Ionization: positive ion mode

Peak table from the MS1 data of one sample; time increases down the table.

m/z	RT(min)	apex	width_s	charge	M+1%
552.735	1.98	3.0e3	2	2	48
465.701	1.98	2.6e3	3	2	44
328.699	1.98	2.4e3	2	-	-
430.206	1.98	2.4e3	2	-	-
314.538	1.98	2.3e3	2	-	-
408.221	1.99	5.6e3	2	2	55
460.092	1.99	2.7e3	2	2	36
452.095	1.99	2.7e3	3	2	39
509.221	1.99	1.3e4	2	2	44
487.238	1.99	7.5e3	2	2	46
520.211	1.99	6.0e3	2	2	44
498.230	1.99	3.9e3	2	2	44
506.214	1.99	2.6e3	2	2	55
241.999	1.99	2.3e3	2	-	-
479.062	1.99	2.2e3	3	2	58
337.812	1.99	2.1e3	3	3	51
239.966	2.00	5.5e3	3	-	-
231.907	2.00	4.0e3	14	-	-
364.873	2.01	1.0e4	2	3	58
167.549	2.01	2.4e3	23	-	-
546.804	2.01	2.2e3	2	-	-
280.098	2.02	7.4e3	2	-	-
188.919	2.02	7.3e3	1	-	-
231.910	2.02	6.7e3	11	-	-
77.039	2.02	5.5e3	1	-	-
100.113	2.02	5.2e3	2	-	-
368.846	2.02	5.1e3	3	-	-
101.950	2.02	3.6e3	6	-	-
458.860	2.02	3.5e3	2	-	-
168.028	2.02	2.9e3	1	-	-
361.868	2.02	2.4e3	2	-	-
381.701	2.02	6.4e3	2	2	36
329.164	2.02	2.7e3	2	2	47
374.175	2.02	2.1e3	2	-	-
515.762	2.02	2.1e3	2	2	57
272.676	2.03	4.3e3	2	2	40
271.920	2.03	3.4e3	4	-	-
308.959	2.03	2.5e3	4	-	-
332.194	2.04	2.3e3	3	-	-
353.194	2.04	3.1e3	2	2	39
218.974	2.04	2.5e3	3	-	-
326.143	2.04	2.3e3	2	-	-
308.954	2.05	2.6e3	48	-	-
272.933	2.06	6.3e3	11	-	-
242.002	2.06	2.4e3	2	-	-
342.092	2.07	2.9e3	2	-	-
188.058	2.07	2.3e3	14	-	-
370.209	2.07	1.2e4	2	2	35
389.182	2.07	2.8e3	2	1	27
360.201	2.08	2.0e3	2	3	60
434.237	2.08	1.1e4	2	2	47
289.828	2.08	1.0e4	2	3	43
453.209	2.08	3.7e3	3	2	44
425.723	2.08	2.9e3	3	2	44
345.114	2.09	4.8e3	2	2	30
651.274	2.09	3.7e3	2	-	-
282.907	2.09	2.9e3	3	-	-
230.889	2.09	2.6e3	37	-	-
403.717	2.10	1.1e4	2	2	50
279.092	2.10	6.4e3	32	-	-
440.216	2.10	3.4e3	2	-	-
422.689	2.10	3.0e3	2	2	67
277.018	2.10	2.5e3	2	-	-
302.197	2.10	2.1e3	2	-	-
510.253	2.10	4.2e3	2	2	55
271.920	2.10	3.1e3	2	-	-
173.930	2.10	2.6e3	33	-	-
347.862	2.11	4.8e3	2	3	52
521.284	2.11	2.4e3	2	2	66
383.026	2.11	2.3e3	2	-	-
195.121	2.11	7.5e3	2	-	-
233.077	2.11	4.7e3	2	-	-
364.683	2.11	3.1e3	2	-	-
283.651	2.11	2.8e3	2	-	-
201.130	2.11	2.2e3	2	-	-
289.926	2.12	3.2e3	108	-	-
375.208	2.12	2.1e3	2	2	30
384.114	2.14	8.3e3	2	1	14
271.920	2.14	3.3e3	4	-	-
377.690	2.14	2.4e3	2	-	-
202.014	2.15	6.4e3	144	-	-
592.899	2.15	3.6e3	3	-	-
604.767	2.15	2.3e3	2	2	61
258.979	2.15	2.2e3	48	-	-
397.216	2.15	2.0e3	2	-	-
139.018	2.15	1.3e4	173	-	-
406.199	2.15	5.2e3	2	2	44
592.699	2.15	4.1e3	2	-	-
247.128	2.15	3.0e3	2	-	-
592.501	2.15	2.7e3	2	-	-
593.101	2.15	2.1e3	3	-	-
409.145	2.16	6.9e3	2	2	32
423.143	2.16	4.4e3	2	2	63
779.332	2.16	3.5e3	2	1	36
494.086	2.16	3.2e3	3	3	53
494.248	2.16	2.6e3	3	-	-
218.151	2.16	5.8e3	76	-	-
236.986	2.16	2.7e3	4	-	-
239.966	2.17	7.0e3	2	-	-
333.211	2.17	3.7e3	3	-	-
